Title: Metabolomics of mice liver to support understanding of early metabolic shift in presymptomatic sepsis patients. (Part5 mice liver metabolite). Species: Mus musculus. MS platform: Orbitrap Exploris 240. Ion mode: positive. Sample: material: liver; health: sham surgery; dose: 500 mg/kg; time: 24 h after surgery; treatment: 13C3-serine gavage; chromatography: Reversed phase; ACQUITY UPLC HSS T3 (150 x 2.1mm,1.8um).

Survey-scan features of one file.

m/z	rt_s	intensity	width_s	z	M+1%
215.995	88	6.3e5	3	-	-
161.092	88	5.9e5	3	-	-
222.097	88	5.7e5	5	1	10
98.060	88	2.9e5	3	-	-
231.134	88	2.3e5	2	-	-
210.089	88	1.9e5	2	-	-
262.001	88	1.2e5	3	-	-
357.123	88	1.2e5	3	-	-
104.107	88	1.1e6	8	-	-
132.102	88	3.7e5	3	-	-
102.055	88	1.2e5	3	-	-
120.066	89	4.4e5	3	-	-
249.063	89	2.0e5	2	-	-
257.247	89	1.4e5	288	-	-
360.150	89	1.4e5	6	1	22
168.066	90	8.4e5	4	-	-
173.042	90	5.2e5	3	-	-
260.053	90	3.7e5	3	1	13
168.087	90	2.8e5	3	-	-
126.055	90	2.4e5	4	-	-
465.169	90	1.8e5	3	-	-
150.076	90	1.6e5	4	-	-
115.087	90	9.6e4	4	-	-
89.964	91	5.6e5	3	-	-
120.102	91	4.2e5	6	-	-
176.128	91	4.1e5	3	-	-
189.039	91	9.2e4	7	-	-
177.956	91	1.8e5	28	-	-
147.076	92	9.2e5	2	-	-
489.114	92	7.2e5	2	-	-
345.078	92	5.7e5	2	-	-
269.117	92	5.6e5	2	-	-
270.110	92	5.2e5	2	-	-
192.123	92	1.4e5	3	-	-
191.103	93	9.8e5	2	-	-
134.027	93	9.7e5	2	-	-
133.074	93	9.4e5	3	-	-
219.097	93	8.7e5	2	-	-
162.076	93	8.7e5	3	-	-
244.165	93	7.0e5	2	-	-
430.106	93	7.0e5	2	-	-
100.076	93	6.8e5	3	-	-
162.956	93	6.6e5	3	-	-
201.087	93	6.3e5	2	-	-
87.044	93	6.0e5	3	-	-
97.028	93	5.5e5	3	-	-
276.119	93	3.6e5	2	-	-
263.087	93	3.4e5	2	-	-
148.060	93	3.4e5	2	-	-
102.055	93	3.2e5	3	-	-
88.022	93	2.9e5	3	-	-
481.014	93	2.7e5	2	-	-
218.113	93	2.5e5	3	-	-
362.167	93	2.2e5	2	-	-
252.144	93	2.2e5	4	-	-
172.992	93	2.2e5	26	-	-
203.102	93	2.2e5	2	-	-
163.940	93	2.1e5	9	-	-
188.128	93	2.1e5	3	-	-
276.192	93	2.1e5	2	-	-
157.061	93	2.1e5	2	-	-
161.092	93	2.0e5	3	-	-
255.107	93	2.0e5	3	-	-
134.961	93	1.7e5	20	-	-
143.082	93	1.7e5	3	-	-
272.134	93	1.6e5	3	-	-
187.071	93	1.6e5	3	-	-
227.114	93	1.6e5	2	-	-
232.001	93	1.5e5	3	-	-
317.193	93	1.4e5	2	-	-
200.103	93	1.4e5	3	-	-
173.092	93	1.4e5	4	-	-
328.162	93	1.3e5	2	-	-
90.971	93	1.3e5	6	-	-
220.118	93	1.2e5	3	-	-
72.961	93	1.2e5	4	-	-
262.104	93	1.2e5	4	-	-
249.156	93	1.1e5	3	-	-
87.055	93	1.0e5	3	-	-
130.050	93	1.0e5	5	-	-
249.108	93	5.5e5	3	-	-
93.055	93	1.3e5	5	-	-
121.954	93	9.0e4	39	-	-
255.145	94	7.2e5	3	-	-
277.089	94	1.8e5	3	-	-
210.061	94	1.6e5	3	-	-
244.129	94	1.4e5	3	-	-
284.126	94	9.8e4	3	-	-
169.097	95	2.2e5	3	1	9
152.071	95	1.2e5	4	-	-
237.090	96	1.2e5	4	-	-
521.106	96	5.8e5	3	1	22
132.102	96	4.0e5	4	-	-
292.018	96	3.0e5	4	1	14
252.078	96	2.9e5	3	-	-
361.165	96	2.0e5	3	-	-
302.026	96	1.7e5	3	-	-
284.015	96	1.3e5	3	-	-
260.124	96	1.3e5	3	-	-
127.032	96	1.1e5	3	-	-
268.052	96	1.0e5	4	-	-
277.103	97	4.1e5	3	-	-
259.092	97	2.7e5	3	-	-
144.066	98	1.0e6	4	1	7
84.044	98	4.8e5	19	-	-
246.091	98	1.4e5	4	-	-
88.076	98	2.6e5	7	1	8
116.107	98	1.9e5	3	-	-
217.118	99	3.0e5	4	-	-
175.108	99	1.4e5	3	-	-
288.228	100	5.1e5	3	1	14
246.108	100	1.3e5	4	-	-
89.964	101	6.2e5	14	1	3
260.172	101	2.8e5	4	-	-
188.115	101	1.5e5	4	2	23
375.224	101	9.9e4	4	1	20
74.096	102	1.2e6	2	1	6
248.113	103	5.5e5	4	1	9
141.066	103	3.3e5	4	-	-
189.123	103	2.4e5	4	-	-
69.045	104	4.7e5	17	1	5
119.959	104	1.4e5	8	-	-
248.160	104	1.1e5	4	-	-
79.956	104	9.3e4	9	-	-
190.144	104	9.0e4	4	-	-
127.073	104	1.8e5	3	-	-
302.067	105	3.2e5	4	-	-
204.147	105	2.9e5	3	-	-
313.310	105	1.8e5	336	-	-
198.087	106	7.0e5	3	1	10
281.107	106	3.1e5	3	-	-
119.959	106	1.4e5	4	-	-
462.825	106	1.2e5	10	1	20
187.108	106	1.1e6	4	1	9
232.129	106	6.5e5	4	1	11
147.076	106	2.5e5	4	-	-
90.055	106	2.1e5	4	-	-
173.092	107	2.1e5	3	-	-
179.128	107	1.5e5	18	2	23
357.250	107	1.3e5	19	1	21
278.117	108	4.6e5	3	1	8
253.129	109	6.9e5	3	-	-
324.059	109	2.1e5	3	-	-
235.119	109	1.1e5	3	-	-
218.011	109	6.9e5	3	-	-
405.156	109	4.8e5	2	-	-
289.084	109	3.8e5	2	-	-
363.151	109	2.8e5	3	-	-
693.233	109	2.1e5	2	-	-
160.133	110	3.1e5	3	1	8
290.182	110	2.3e5	3	-	-
431.236	110	2.1e5	3	-	-
116.107	110	1.3e5	3	-	-
204.098	110	1.0e5	3	-	-
177.087	111	9.2e5	3	-	-
278.153	111	6.8e5	3	1	14
114.091	111	2.4e5	6	-	-
306.049	111	1.9e5	3	-	-
212.103	111	1.1e5	3	-	-
418.157	111	9.5e5	4	1	16
317.193	111	3.9e5	3	-	-
689.211	111	3.8e5	3	1	40
684.256	112	8.7e5	3	1	38
144.048	112	7.5e5	3	-	-
667.229	112	6.4e5	3	1	41
104.071	112	4.5e5	3	-	-
167.091	112	3.4e5	17	1	7
101.060	112	2.4e5	3	-	-
287.117	112	2.1e5	3	-	-
347.204	112	1.7e5	2	-	-
289.187	112	1.5e5	5	-	-
687.266	112	1.3e5	3	-	-
163.060	112	1.2e5	3	-	-
305.182	112	1.0e5	3	-	-
222.112	113	1.1e6	6	1	13
255.145	113	3.3e5	4	-	-
245.113	113	2.5e5	4	-	-
207.098	113	1.9e5	2	-	-
119.959	113	1.4e5	19	-	-
325.043	113	8.9e4	4	-	-
395.411	113	8.6e4	3	-	-
180.069	114	3.3e5	3	-	-
256.275	114	3.2e5	3	-	-
267.137	114	2.5e5	3	-	-
140.143	114	1.8e5	3	-	-
244.111	114	1.7e5	3	-	-
88.039	114	1.3e5	4	-	-
205.118	114	1.0e6	3	1	12
134.081	114	7.3e5	3	-	-
130.050	114	6.8e5	2	-	-
246.156	114	5.6e5	3	-	-
114.091	114	2.7e5	7	-	-
284.126	114	2.0e5	3	-	-
185.128	114	1.4e5	8	2	17
369.250	114	1.3e5	8	-	-
132.958	115	3.1e5	30	-	-
159.013	115	1.2e5	38	-	-
72.044	115	1.1e5	4	-	-
184.058	116	3.2e5	3	-	-
73.969	116	3.1e5	6	-	-
